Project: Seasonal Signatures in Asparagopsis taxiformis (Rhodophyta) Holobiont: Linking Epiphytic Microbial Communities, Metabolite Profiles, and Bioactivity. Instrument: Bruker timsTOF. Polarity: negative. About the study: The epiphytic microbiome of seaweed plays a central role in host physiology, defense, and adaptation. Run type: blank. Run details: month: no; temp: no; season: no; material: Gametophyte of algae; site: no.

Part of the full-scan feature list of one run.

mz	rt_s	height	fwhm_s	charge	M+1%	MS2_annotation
376.907	290	2.2e3	43	-	-
310.935	290	2.1e3	90	-	-
417.858	290	1.7e3	18	-	-
277.145	290	1.5e3	5	-	-
294.904	291	1.3e4	47	-	-
506.833	291	4.1e3	37	-	-
416.842	291	3.7e3	38	-	-
308.187	291	3.0e3	14	-	-
270.943	291	2.1e3	110	-	-
522.807	291	1.6e3	35	-	-
122.968	292	1.1e4	82	-	-
171.139	292	6.7e3	6	-	-
350.871	292	4.7e3	41	-	-
140.978	292	4.5e3	79	-	-
416.900	293	1.6e3	32	-	-
235.122	294	7.5e4	6	1	15
221.155	294	4.7e4	6	1	18
292.192	294	3.5e4	6	1	21	C17H26NO3-
352.213	294	7.7e3	6	-	-
328.169	294	5.7e3	7	-	-
207.139	294	4.2e3	6	-	-
220.147	294	3.7e3	8	-	-
314.174	294	3.4e3	6	-	-
546.826	294	2.0e3	33	-	-
206.155	296	1.3e4	7	-	-
277.184	297	3.7e4	9	1	16
290.177	297	2.2e3	9	-	-
423.142	297	2.2e3	5	-	-
317.178	297	2.1e3	6	-	-
184.968	297	1.9e3	45	-	-
434.851	297	1.8e3	18	-	-
544.967	299	6.8e3	5	-	-
223.029	299	6.6e3	5	-	-
480.971	299	2.5e3	5	-	-
244.875	300	2.5e3	70	-	-
239.060	300	1.9e3	5	-	-
265.148	301	1.4e4	6	-	-
297.153	301	8.7e3	7	-	-
212.075	302	2.8e3	6	-	-
291.201	303	3.1e4	7	-	-
271.228	303	4.4e3	8	-	-
166.957	303	1.8e3	58	-	-
594.964	304	8.1e3	6	-	-
331.193	304	2.1e3	5	-	-
156.921	306	1.6e3	12	-	-
311.169	308	2.4e4	7	1	19
309.174	309	4.4e3	6	-	-
305.216	310	1.9e4	8	1	20
286.891	310	2.6e3	61	-	-
118.952	310	1.9e3	62	-	-
352.863	311	2.8e3	62	-	-
325.185	315	2.4e4	7	1	21
269.213	315	2.2e3	14	-	-
293.178	316	1.0e4	8	-	-
274.182	317	1.6e4	7	1	19
319.232	317	5.3e3	7	-	-
359.263	317	2.9e3	28	-	-
392.856	317	1.9e3	46	-	-
246.899	318	3.0e3	62	-	-
485.282	319	3.2e3	6	-	-
311.118	319	1.9e3	15	-	-
138.911	320	2.0e3	73	-	-
279.234	320	1.6e3	8	-	-
339.201	321	3.3e4	7	1	22
199.171	321	1.3e4	7	-	-
653.302	321	5.8e3	6	-	-
235.134	321	4.3e3	5	-	-
379.193	321	2.6e3	5	-	-
337.206	324	5.2e3	5	-	-
339.236	326	2.4e3	57	-	-
357.247	326	1.9e3	56	-	-
473.283	328	2.4e4	5	1	32
449.327	329	3.5e3	6	-	-
535.212	329	2.5e3	47	-	-
180.926	329	1.8e3	54	-	-
405.157	330	2.0e3	38	-	-
321.211	331	4.7e3	6	-	-
351.291	331	2.1e3	8	-	-
267.233	332	2.8e3	15	-	-
225.186	333	9.4e3	7	-	-
134.973	334	2.9e3	47	-	-
213.186	337	8.4e3	10	-	-
263.166	337	6.3e3	5	-	-
469.236	338	3.8e3	77	1	35
371.317	339	3.1e3	7	-	-
297.244	341	4.5e3	15	-	-
233.155	341	4.1e3	7	-	-
341.251	341	1.8e3	41	-	-
299.259	342	1.3e4	13	1	18
419.151	342	6.3e3	24	1	35
327.180	342	2.0e3	55	-	-
511.251	342	1.7e3	43	-	-
365.164	344	2.3e4	32	1	30
313.275	344	8.9e3	8	-	-
369.301	344	3.1e3	6	-	-
383.175	344	2.9e3	25	-	-
251.202	344	2.8e3	6	-	-
255.233	347	1.2e5	11	1	16
429.247	347	7.7e3	50	1	35
239.202	349	2.4e4	8	1	17
165.041	349	6.7e3	7	-	-
443.141	349	5.5e3	36	1	42
489.268	349	3.6e3	55	-	-
487.204	349	2.2e3	42	-	-
691.286	350	3.8e3	43	-	-
327.273	350	2.2e3	45	-	-
479.117	350	1.8e3	19	-	-
443.301	350	1.7e3	7	-	-
205.160	352	3.7e5	8	1	15
221.155	352	1.9e3	20	-	-
236.105	352	1.6e3	52	-	-
227.202	354	2.8e5	8	1	16
557.497	354	3.5e3	6	-	-
277.218	354	3.2e3	6	-	-
690.283	355	1.2e4	45	-	-
465.224	357	5.8e3	70	1	31
345.283	357	3.4e3	35	-	-
369.281	357	2.7e3	48	-	-
172.843	357	2.0e3	126	-	-
284.260	360	5.4e3	40	-	-
174.887	360	2.0e3	53	-	-
281.249	362	3.3e4	12	1	24
343.268	362	4.7e3	52	-	-
116.972	362	3.3e3	85	-	-
403.289	362	2.2e3	47	-	-
677.280	362	1.6e3	30	-	-
253.217	366	4.1e5	7	1	18
534.302	366	8.1e3	6	-	-
312.291	366	6.9e3	45	-	-
583.513	366	5.9e3	7	-	-
516.288	366	5.2e3	32	-	-
365.219	367	2.4e3	38	-	-
640.303	367	2.2e3	33	-	-
305.198	369	8.2e4	33	1	24
521.219	369	5.1e3	49	-	-
672.293	369	4.3e3	19	1	34
351.203	369	3.9e3	22	-	-
127.001	369	2.1e3	53	-	-
496.282	369	1.9e3	35	-	-
241.217	371	3.3e5	9	1	16
353.306	371	5.9e4	8	1	25
700.324	371	2.6e4	32	1	32
449.294	371	1.1e4	39	1	38
658.277	371	4.4e3	20	1	27
680.318	371	3.9e3	35	1	38
572.516	371	3.4e3	8	-	-
523.217	371	3.0e3	53	-	-
547.422	371	3.0e3	11	-	-
476.276	371	2.4e3	35	-	-
313.294	371	2.0e3	34	-	-
299.045	371	1.8e3	62	-	-
421.281	371	1.7e3	34	-	-
329.288	373	8.4e4	59	1	26
686.308	373	3.3e4	28	1	28
269.249	373	2.2e4	19	1	18
239.060	373	1.1e4	7	-	-
223.029	373	8.8e3	8	-	-
571.513	373	5.4e3	9	-	-
433.332	373	5.4e3	11	-	-
676.276	373	5.1e3	40	1	31
417.340	373	2.1e3	36	-	-
465.307	373	1.7e3	35	-	-
715.608	373	1.7e3	14	-	-
435.297	373	1.7e3	42	-	-
470.261	373	1.6e3	38	-	-
112.986	375	1.6e4	47	-	-
468.289	375	1.3e4	49	-	-
341.306	375	9.7e3	9	-	-
327.291	375	9.4e3	17	1	23
448.239	375	1.8e3	39	-	-
126.905	377	9.1e4	82	-	-
279.233	377	6.2e4	13	1	20
467.231	377	1.2e4	56	1	35
533.352	377	7.8e3	54	1	51
182.989	377	6.0e3	73	-	-
481.332	377	4.7e3	7	-	-
529.462	377	3.8e3	41	1	42
719.318	377	2.4e3	47	-	-
283.264	377	2.3e3	38	-	-
411.170	377	2.0e3	33	-	-
666.302	377	2.0e3	23	-	-
522.221	377	1.9e3	38	-	-
785.669	377	1.8e3	28	1	80
475.253	377	1.8e3	44	-	-
407.265	379	1.6e5	55	1	29
351.291	379	3.1e4	9	1	23
444.244	379	2.9e4	53	-	-
641.573	379	1.4e4	51	1	53
587.339	379	6.8e3	43	1	55
405.286	379	4.2e3	49	1	35
451.292	379	3.3e3	39	-	-
551.362	379	3.2e3	39	-	-
653.458	379	3.2e3	43	-	-
579.357	379	3.0e3	34	1	49
593.374	379	2.8e3	42	1	45
476.386	379	1.5e3	33	-	-
357.320	379	1.5e3	31	-	-
389.309	381	8.9e4	44	1	30
473.385	381	4.5e4	45	1	35
519.391	381	4.1e4	29	1	40
687.578	381	3.3e4	28	1	55
375.294	381	2.8e4	37	1	28
701.594	381	2.7e4	39	1	52
216.833	381	3.0e3	44	-	-
218.831	381	1.8e3	37	-	-
704.570	381	1.6e3	36	-	-
267.233	382	7.3e4	9	1	19
445.239	382	4.3e4	53	1	30
467.286	382	4.0e4	49	-	-
509.362	382	3.4e4	42	1	37
453.271	382	2.9e4	33	1	30
533.406	382	2.2e4	43	1	44
617.482	382	1.1e4	36	1	53
718.314	382	8.0e3	45	-	-
441.262	382	4.8e3	38	1	37
704.299	382	2.6e3	32	-	-
130.944	382	2.3e3	42	-	-
365.265	382	2.3e3	47	-	-
443.242	384	9.5e4	51	-	-
677.549	384	2.9e4	43	1	53
341.270	384	6.2e3	7	-	-
469.287	384	4.5e3	53	-	-
410.266	384	4.2e3	56	-	-
100.934	384	3.1e3	57	-	-
611.329	384	2.0e3	41	-	-
655.457	384	1.9e3	35	-	-
654.461	384	1.9e3	30	-	-
475.386	385	5.2e3	46	-	-
425.185	385	1.9e3	41	-	-
239.078	386	1.1e4	66	-	-
152.884	386	1.9e3	36	-	-
815.588	386	1.9e3	35	-	-
355.322	389	2.7e3	12	-	-
150.886	389	1.9e3	38	-	-
240.079	391	1.9e3	73	-	-
729.626	392	3.8e3	6	1	51
255.233	393	1.9e6	6	1	17
585.528	393	2.3e4	7	1	47
313.192	393	6.3e3	6	-	-
323.221	393	5.4e3	7	-	-
295.226	393	4.9e3	7	-	-
337.236	393	4.4e3	6	-	-
663.505	393	4.4e3	5	-	-
355.213	393	3.1e3	6	-	-
373.203	393	2.6e3	6	-	-
561.437	393	2.3e3	6	-	-
355.159	393	2.0e3	7	-	-
315.189	393	1.8e3	5	-	-
236.916	394	1.6e4	13	-	-
295.265	394	5.4e3	17	-	-
411.257	394	3.7e3	22	-	-
172.958	394	3.4e3	73	-	-
178.945	394	1.7e3	13	-	-
238.912	395	6.0e3	15	-	-
221.067	395	1.7e3	80	-	-
196.903	396	1.9e3	94	-	-
176.949	396	1.7e3	13	-	-
525.211	397	4.2e3	18	1	35
154.947	397	3.3e3	73	-	-
471.224	397	3.2e3	16	-	-
276.875	397	2.8e3	16	-	-
237.916	397	2.7e3	13	-	-
198.897	397	1.7e3	19	-	-
134.895	398	8.8e3	50	-	-
118.927	398	2.7e3	106	-	-
487.205	400	2.2e3	10	-	-
261.060	401	1.6e3	15	-	-
156.955	401	1.6e3	7	-	-
281.249	402	8.4e4	9	1	20
136.892	402	3.3e3	48	-	-
134.973	402	2.4e3	36	-	-
429.214	406	2.4e3	21	-	-
535.212	406	1.7e3	10	-	-
246.898	407	4.3e3	23	-	-
138.910	407	2.1e3	47	-	-
286.891	408	3.7e3	23	-	-
180.926	408	2.4e3	16	-	-
288.888	408	1.7e3	28	-	-
178.903	410	2.2e3	55	-	-
469.181	410	1.9e3	7	-	-
475.179	411	3.3e3	10	-	-
473.178	411	2.3e3	10	-	-
472.179	411	2.3e3	8	-	-
474.179	411	2.0e3	8	-	-
354.860	411	1.6e3	11	-	-
248.896	411	1.5e3	14	-	-
352.863	412	4.6e3	33	-	-
392.856	412	3.4e3	30	-	-
477.181	412	1.9e3	5	-	-
120.949	412	1.8e3	10	-	-
234.873	414	1.5e3	7	-	-
269.249	415	1.2e4	15	1	20
176.895	415	2.4e3	79	-	-
458.828	415	2.4e3	51	-	-
240.871	415	1.9e3	18	-	-
194.906	416	1.8e4	102	-	-
118.952	416	3.5e3	31	-	-
284.868	416	2.0e3	36	-	-
162.960	418	4.7e3	58	-	-
580.813	418	1.9e3	36	-	-
840.699	418	1.6e3	19	-	-
114.934	419	4.2e3	143	-	-
562.800	419	2.2e3	42	-	-
930.689	419	1.7e3	23	-	-
162.893	419	1.6e3	14	-	-
390.832	420	1.8e3	30	-	-
596.786	420	1.5e3	20	-	-
310.878	421	4.4e3	57	-	-
824.724	421	4.1e3	28	-	-
718.761	421	3.2e3	32	-	-
665.779	421	2.3e3	26	-	-
312.914	422	1.2e4	49	-	-
347.887	422	8.1e3	34	1	15
367.883	422	6.9e3	34	1	26
416.842	422	5.6e3	42	-	-
522.806	422	2.8e3	39	-	-
246.943	422	2.5e3	39	-	-
482.871	422	1.9e3	35	-	-
587.798	422	1.8e3	30	-	-
400.868	423	3.5e4	39	1	9
195.906	423	3.4e3	71	-	-
417.860	423	3.2e3	44	-	-
632.794	423	2.7e3	27	-	-
628.771	423	2.1e3	40	-	-
350.840	423	1.7e3	35	-	-
673.767	423	1.6e3	26	-	-
734.735	423	1.5e3	17	-	-
228.932	424	2.3e4	55	-	-
506.832	424	9.0e3	37	-	-
612.797	424	8.9e3	31	-	-
140.978	424	4.9e3	48	-	-
355.874	424	2.3e3	36	-	-
685.776	424	2.1e3	17	-	-
381.872	424	1.7e3	50	-	-
662.769	424	1.5e3	25	-	-
188.939	425	3.3e4	61	-	-
620.785	425	1.9e3	28	-	-
184.968	425	1.8e3	48	-	-
334.897	426	3.0e4	46	1	5
294.904	426	2.2e4	48	-	-
456.835	426	4.5e3	36	-	-
579.812	426	3.0e3	27	-	-
375.856	426	1.7e3	4	-	-
546.825	427	4.3e3	34	-	-
640.781	427	2.4e3	36	-	-
206.950	429	1.6e4	56	-	-
440.861	429	1.4e4	38	-	-
384.877	429	3.3e3	37	-	-
375.870	429	3.1e3	32	-	-
416.899	429	2.9e3	49	-	-
244.875	429	2.8e3	45	-	-
144.976	430	1.5e4	72	-	-
559.815	430	2.4e3	31	-	-
540.819	430	2.0e3	40	-	-
408.856	431	3.7e3	31	-	-
204.971	432	2.8e3	115	-	-
160.949	432	1.9e3	40	-	-
456.804	432	1.5e3	26	-	-
350.871	433	5.6e3	51	-	-
270.943	433	3.2e3	48	-	-
100.986	434	1.3e4	66	-	-
376.907	434	3.5e3	46	-	-
166.957	434	2.2e3	53	-	-
556.800	434	1.9e3	49	-	-
397.861	435	2.0e3	34	-	-
310.935	437	2.9e3	64	-	-
425.848	437	1.7e3	43	-	-
373.885	438	1.9e3	38	-	-
436.842	441	2.3e3	108	-	-
474.848	441	1.9e3	38	-	-
311.893	441	1.7e3	25	-	-
576.804	442	1.5e3	24	-	-
272.884	446	2.7e3	75	-	-
370.873	450	2.5e3	81	-	-
330.880	450	1.7e3	51	-	-
224.916	452	1.8e3	62	-	-
264.909	453	2.1e3	91	-	-
291.896	453	1.5e3	17	-	-
154.948	474	1.9e3	56	-	-
141.017	475	5.1e3	161	-	-
142.996	488	2.1e3	86	-	-
217.003	492	2.7e3	102	-	-
470.838	493	1.6e3	38	-	-
372.863	502	1.5e3	51	-	-
425.845	504	1.8e3	58	-	-
142.996	505	1.5e3	10	-	-
384.877	506	1.5e3	15	-	-
156.943	508	2.0e3	97	-	-
364.875	511	3.2e3	75	-	-
144.965	511	2.2e3	146	-	-
246.930	512	1.8e3	79	-	-
381.870	512	1.6e3	29	-	-
222.915	514	5.4e3	101	-	-
291.896	515	2.9e3	61	-	-
311.893	516	2.3e3	106	-	-
306.898	516	2.1e3	90	-	-
143.915	516	1.6e3	37	-	-
118.952	516	1.6e3	16	-	-
416.900	517	1.9e3	76	-	-
450.839	517	1.9e3	85	-	-
